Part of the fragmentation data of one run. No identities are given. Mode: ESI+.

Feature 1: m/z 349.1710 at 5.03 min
130.133[1.000]|150.068[0.350]|169.023[0.350]|170.973[0.317]|177.042[0.300]|220.873[0.633]|224.075[0.317]|225.918[0.400]|230.004[0.600]|273.078[0.333]|309.117[0.500]|332.199[0.333]

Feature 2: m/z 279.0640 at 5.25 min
173.056[0.028]|201.047[1.000]|202.051[0.061]

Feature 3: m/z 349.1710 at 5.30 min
107.045[0.176]|109.074[1.000]|160.106[0.176]|164.080[0.186]|176.032[0.363]|223.001[0.176]|235.125[0.392]|239.938[0.186]|249.079[0.176]|291.160[0.382]|311.882[0.284]|331.185[0.382]|349.167[0.245]

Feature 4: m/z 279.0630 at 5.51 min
201.046[1.000]|202.052[0.134]

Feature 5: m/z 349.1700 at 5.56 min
81.075[0.227]|115.000[0.247]|119.052[0.196]|145.982[0.217]|151.082[1.000]|161.028[0.516]|181.047[0.227]|181.089[0.196]|193.077[0.186]|204.836[0.206]|205.117[0.217]|206.900[0.247]|210.023[0.196]|216.108[0.247]|221.074[0.206]|221.111[0.278]|223.090[0.206]|227.074[0.268]|235.130[0.186]|247.126[0.268]|263.037[0.258]|291.161[0.237]|303.165[0.186]|304.145[0.227]|331.191[0.186]

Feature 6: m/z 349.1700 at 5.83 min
177.009[0.563]|179.062[0.396]|193.085[0.437]|194.038[0.563]|220.881[0.375]|220.889[0.417]|221.108[0.375]|223.114[0.417]|226.841[0.500]|237.155[0.667]|238.109[0.542]|249.116[0.437]|250.107[0.417]|250.908[0.417]|254.995[0.437]|260.206[0.500]|263.050[1.000]|263.154[0.375]|307.976[0.687]|331.187[0.644]|331.197[0.458]|332.202[0.687]

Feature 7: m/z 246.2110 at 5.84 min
70.066[0.059]|70.072[0.059]|71.068[0.027]|71.077[0.053]|71.085[0.036]|83.018[0.077]|86.063[0.059]|88.076[0.723]|89.083[0.027]|102.087[0.097]|102.094[0.233]|106.085[0.214]|106.092[0.068]|119.081[0.033]|119.089[0.042]|121.065[0.029]|124.089[0.287]|124.097[0.146]|133.054[0.029]|160.045[0.041]|165.022[0.053]|173.132[0.032]|177.098[0.038]|188.142[0.044]|202.221[0.223]|208.942[0.050]|228.233[1.000]|246.212[0.030]

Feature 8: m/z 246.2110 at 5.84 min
57.075[0.125]|68.049[0.061]|70.063[0.238]|70.070[0.397]|85.103[0.067]|88.077[0.931]|88.084[0.170]|89.077[0.037]|102.093[0.764]|102.099[0.229]|106.086[0.846]|124.085[0.293]|148.093[0.078]|149.098[0.046]|160.114[0.049]|165.031[0.058]|173.136[0.037]|184.199[0.066]|184.204[0.128]|184.214[0.121]|187.117[0.050]|202.210[0.069]|202.221[0.189]|202.237[0.037]|203.217[0.061]|228.230[1.000]|228.244[0.571]|229.239[0.227]

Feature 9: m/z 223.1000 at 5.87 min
79.053[0.049]|93.023[0.051]|93.066[0.047]|93.976[0.150]|93.982[0.173]|96.929[0.051]|96.939[0.157]|96.945[0.078]|97.946[0.167]|97.954[0.127]|97.971[1.000]|100.928[0.061]|100.936[0.044]|106.068[0.047]|121.092[0.047]|137.023[0.064]|137.056[0.064]|137.099[0.064]|137.961[0.182]|137.966[0.092]|140.957[0.049]|141.939[0.221]|145.101[0.051]|165.072[0.047]|181.877[0.051]

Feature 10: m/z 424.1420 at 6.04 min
189.026[0.926]|207.034[0.963]|234.030[0.741]|247.091[0.666]|276.893[1.000]|341.037[0.741]|342.244[0.666]|371.145[0.889]

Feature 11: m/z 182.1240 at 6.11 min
56.947[0.045]|69.074[0.021]|77.040[0.022]|79.054[0.129]|81.060[0.023]|94.070[0.031]|95.969[0.034]|96.083[0.111]|97.071[0.033]|97.086[0.025]|97.962[0.033]|97.969[0.194]|98.961[0.099]|98.973[0.027]|99.986[0.032]|100.933[0.070]|100.959[0.171]|100.988[0.020]|113.015[0.032]|114.092[1.000]|115.089[0.050]|122.958[0.029]|133.018[0.026]|168.073[0.027]

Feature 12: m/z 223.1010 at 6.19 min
56.946[0.184]|92.056[0.065]|92.965[0.182]|93.065[0.065]|93.968[0.049]|93.977[0.119]|96.939[0.060]|96.976[0.087]|97.942[0.054]|97.949[0.057]|97.970[1.000]|99.934[0.049]|100.933[0.135]|105.070[0.049]|108.043[0.089]|109.059[0.049]|136.099[0.073]|137.967[0.117]|147.125[0.081]|153.020[0.049]|153.037[0.089]|207.083[0.065]

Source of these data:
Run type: blank
Project: CoverCrop RootExudates LCMS/MS DDA
Keywords: cover crops
Accession: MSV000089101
